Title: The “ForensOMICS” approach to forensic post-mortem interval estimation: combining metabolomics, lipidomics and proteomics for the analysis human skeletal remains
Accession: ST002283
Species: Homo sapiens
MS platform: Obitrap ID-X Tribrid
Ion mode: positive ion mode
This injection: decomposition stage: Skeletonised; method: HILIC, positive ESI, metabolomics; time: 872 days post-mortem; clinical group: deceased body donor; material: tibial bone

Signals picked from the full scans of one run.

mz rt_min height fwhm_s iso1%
697.439 4.10 5.6e4 8 -
848.513 4.10 5.4e4 6 -
627.435 4.10 5.3e4 11 -
240.152 4.10 5.0e4 6 -
249.123 4.10 5.0e4 5 -
179.063 4.10 4.7e4 11 -
136.042 4.10 4.4e4 2 -
483.407 4.10 4.4e4 11 -
833.637 4.11 5.7e4 10 -
564.070 4.11 5.3e4 6 -
159.538 4.11 4.0e4 3 -
483.376 4.14 1.7e5 2 -
241.154 4.14 9.9e4 6 -
180.087 4.14 7.8e4 5 -
578.746 4.14 4.8e4 12 -
160.084 4.14 4.4e4 2 -
946.150 4.14 3.8e4 6 -
258.206 4.15 5.8e4 6 -
598.418 4.15 3.8e4 3 -
268.089 4.15 3.8e4 4 -
270.144 4.18 1.7e5 6 16
292.126 4.18 9.9e4 6 -
242.117 4.18 6.9e4 4 -
328.196 4.18 4.3e4 5 -
308.221 4.18 4.2e4 7 -
464.633 4.18 4.0e4 6 -
441.245 4.19 4.6e4 5 -
249.159 4.19 4.6e4 5 -
655.413 4.19 4.0e4 16 -
140.081 4.20 2.0e5 4 -
188.164 4.20 1.6e5 6 -
196.096 4.20 8.1e4 5 -
133.031 4.20 6.1e4 4 -
732.459 4.20 3.9e4 7 -
201.123 4.21 1.5e5 5 -
173.461 4.21 1.5e5 4 -
195.087 4.21 9.5e4 5 -
300.154 4.21 6.6e4 16 -
710.493 4.21 3.8e4 8 -
126.054 4.23 4.8e5 3 -
211.008 4.23 6.8e4 5 -
268.153 4.23 5.1e4 8 -
197.128 4.24 2.0e5 8 -
196.069 4.25 3.2e5 9 -
187.143 4.25 1.5e5 7 -
328.266 4.25 7.4e4 9 -
501.382 4.25 5.0e4 28 -
165.063 4.25 4.9e4 5 -
469.861 4.25 4.9e4 14 -
351.164 4.25 4.3e4 7 -
331.001 4.25 4.1e4 9 -
156.076 4.25 4.0e4 5 -
798.499 4.25 3.9e4 28 -
139.050 4.25 3.8e4 5 -
201.134 4.26 3.3e5 4 -
124.086 4.27 6.8e4 12 -
386.253 4.27 6.5e4 13 -
669.323 4.27 5.3e4 5 -
171.137 4.27 4.5e4 6 -
888.610 4.27 4.1e4 7 -
240.151 4.27 4.0e4 6 -
312.154 4.27 3.8e4 9 -
305.156 4.29 6.4e4 8 -
243.206 4.29 4.9e4 5 -
227.175 4.29 4.9e4 7 -
199.143 4.29 4.8e4 7 -
640.402 4.29 4.6e4 7 -
936.565 4.29 4.4e4 12 -
611.720 4.29 4.4e4 5 -
716.434 4.29 4.2e4 17 -
651.788 4.29 4.2e4 6 -
378.174 4.29 4.0e4 5 -
885.548 4.29 3.8e4 14 -
527.401 4.30 5.2e5 61 -
571.929 4.30 4.5e5 53 -
557.411 4.30 4.3e5 9 55
667.979 4.30 4.1e5 9 -
645.966 4.30 4.0e5 134 45
791.557 4.30 3.9e5 21 -
733.516 4.30 3.6e5 43 -
601.939 4.30 3.2e5 30 -
813.571 4.30 2.8e5 23 57
564.357 4.30 2.6e5 8 30
835.584 4.30 2.3e5 6 -
904.690 4.30 2.0e5 52 -
857.596 4.30 1.8e5 5 -
201.195 4.30 1.7e5 3 -
992.743 4.30 1.7e5 6 -
173.460 4.30 1.7e5 2 -
592.752 4.30 1.6e5 3 -
775.482 4.30 1.4e5 8 29
256.190 4.30 1.4e5 5 -
753.971 4.30 1.2e5 5 -
599.880 4.30 1.2e5 5 36
539.048 4.30 1.2e5 3 -
567.025 4.30 1.2e5 5 120
964.711 4.30 1.2e5 4 45
778.545 4.30 1.1e5 7 -
526.430 4.30 1.1e5 9 -
721.505 4.30 1.1e5 9 -
578.412 4.30 1.0e5 7 -
174.148 4.30 1.0e5 13 -
822.069 4.30 9.9e4 10 74
477.309 4.30 9.3e4 11 -
401.262 4.30 8.4e4 3 -
184.133 4.30 7.9e4 5 -
863.534 4.30 7.9e4 3 70
815.076 4.30 7.8e4 5 -
688.432 4.30 7.8e4 3 -
866.095 4.30 7.6e4 6 -
506.391 4.30 7.6e4 5 -
597.749 4.30 7.5e4 9 -
258.206 4.30 7.5e4 6 -
452.394 4.30 7.2e4 19 -
524.373 4.30 7.2e4 6 -
479.308 4.30 7.1e4 14 60
627.101 4.30 7.0e4 4 -
614.482 4.30 6.3e4 8 -
253.154 4.30 5.4e4 5 -
569.068 4.30 5.3e4 5 -
837.088 4.30 5.2e4 14 -
420.404 4.30 5.0e4 13 -
685.564 4.30 4.9e4 11 -
177.024 4.30 4.8e4 7 -
727.526 4.30 4.6e4 7 -
641.538 4.30 4.6e4 16 -
511.827 4.30 4.6e4 6 -
736.541 4.30 4.2e4 5 -
665.794 4.30 4.1e4 7 -
946.152 4.30 3.8e4 7 -
240.095 4.32 3.8e4 4 -
539.716 4.33 4.7e4 6 -
208.133 4.34 1.4e5 7 -
252.095 4.34 4.4e4 5 -
333.299 4.34 3.8e4 119 -
128.107 4.36 5.8e4 6 -
173.462 4.39 1.3e5 2 -
492.376 4.39 3.8e4 28 -
494.811 4.40 4.5e5 2 14
217.069 4.41 2.6e5 5 -
471.795 4.41 2.4e5 2 -
173.459 4.41 1.7e5 2 -
453.784 4.41 1.0e5 2 -
521.771 4.41 7.4e4 2 -
253.140 4.41 5.3e4 5 -
285.155 4.41 4.3e4 4 -
115.075 4.41 4.2e4 3 -
252.108 4.41 4.1e4 5 -
330.263 4.43 1.9e5 10 22
371.192 4.43 6.8e4 8 -
666.467 4.43 5.3e4 10 -
296.043 4.43 5.2e4 3 -
238.043 4.43 5.1e4 3 -
418.058 4.44 5.1e4 4 -
200.102 4.47 7.3e4 8 -
222.084 4.48 2.4e5 8 -
183.076 4.48 6.3e4 8 -
798.499 4.49 4.5e4 3 -
393.209 4.49 3.9e4 5 -
820.508 4.49 3.8e4 22 -
572.430 4.50 2.1e5 26 -
690.493 4.50 1.8e5 6 -
131.162 4.50 1.5e5 62 -
721.505 4.50 1.4e5 15 45
254.113 4.50 1.3e5 6 -
640.534 4.50 1.2e5 11 -
581.701 4.50 1.2e5 3 -
660.984 4.50 1.1e5 12 -
861.668 4.50 1.1e5 8 32
563.736 4.50 1.0e5 9 -
844.083 4.50 1.0e5 3 -
788.607 4.50 9.6e4 6 -
644.407 4.50 9.0e4 3 -
820.010 4.50 8.7e4 2 -
423.275 4.50 8.3e4 2 -
757.034 4.50 6.1e4 8 -
329.192 4.50 6.0e4 6 -
524.708 4.50 6.0e4 4 -
496.420 4.50 5.9e4 8 -
305.156 4.50 5.6e4 7 -
716.435 4.50 5.5e4 4 -
732.459 4.50 5.3e4 10 -
640.402 4.50 5.2e4 5 102
745.585 4.50 5.2e4 7 -
622.394 4.50 4.9e4 4 -
281.128 4.50 4.0e4 4 -
784.488 4.50 4.0e4 18 -
445.789 4.50 4.0e4 9 -
261.130 4.50 3.9e4 16 -
183.112 4.50 3.9e4 8 -
437.235 4.50 3.9e4 6 -
328.232 4.50 3.8e4 8 -
293.121 4.51 1.9e5 6 -
793.063 4.51 6.3e4 6 -
582.370 4.51 5.2e4 4 -
271.139 4.52 1.1e5 6 -
579.425 4.54 4.5e5 47 -
711.503 4.54 4.5e5 33 -
535.399 4.54 3.6e5 54 -
756.030 4.54 3.0e5 8 51
